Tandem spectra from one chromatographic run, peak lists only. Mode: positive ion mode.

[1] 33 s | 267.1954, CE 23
strong (>30%): 62.068 96.932 107.126 116.892 228.974 238.922 255.186

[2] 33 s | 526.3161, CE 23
strong (>30%): 80.771 82.286 85.109 88.979 145.804 168.052 276.353

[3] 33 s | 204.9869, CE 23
strong (>30%): 204.987
medium (5-30%): 88.978 160.986 176.009

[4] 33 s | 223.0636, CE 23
strong (>30%): 223.063
medium (5-30%): 62.042 75.918 87.947 166.148

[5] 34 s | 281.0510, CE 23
strong (>30%): 202.066 202.089 228.966 281.051
medium (5-30%): 133.109 146.837 190.897 208.832 236.802 267.196

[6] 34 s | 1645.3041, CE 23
strong (>30%): 163.282 169.122 180.416 218.550 346.746 378.236 444.737 856.198 887.243 1163.343 1402.757

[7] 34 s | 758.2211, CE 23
strong (>30%): 281.051 299.062 355.070 359.028 415.037 429.089 503.107
medium (5-30%): 88.978 149.045 167.056 216.822 221.085 225.043 228.964 239.096 295.104 341.018 344.976 402.203 758.216

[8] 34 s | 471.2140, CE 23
strong (>30%): 471.216
medium (5-30%): 109.106 219.944 228.965

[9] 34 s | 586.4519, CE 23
strong (>30%): 228.962
medium (5-30%): 88.978 92.977 133.086 154.815 184.971 196.909 473.520

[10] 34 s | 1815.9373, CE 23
strong (>30%): 228.969
medium (5-30%): 170.475 192.609 401.351 588.107 738.684 929.679 1018.421 1253.500 1753.864

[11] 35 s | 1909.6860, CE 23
strong (>30%): 202.089 208.169 217.492 249.980 260.187 354.834 482.579 507.046 618.492 1512.893

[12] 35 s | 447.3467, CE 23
strong (>30%): 65.886 107.133 112.063 228.961

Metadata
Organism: Homo sapiens
Mass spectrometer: Thermo Orbitrap Exploris 240
Study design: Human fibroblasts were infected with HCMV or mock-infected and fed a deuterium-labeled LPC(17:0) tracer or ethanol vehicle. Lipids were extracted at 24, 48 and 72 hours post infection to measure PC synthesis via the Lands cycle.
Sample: time: 48 hours post infection; treatment: HCMV infection (TB40/E-GFP); strain: HFF-hTERT fibroblasts; material: cultured fibroblast cells
Title: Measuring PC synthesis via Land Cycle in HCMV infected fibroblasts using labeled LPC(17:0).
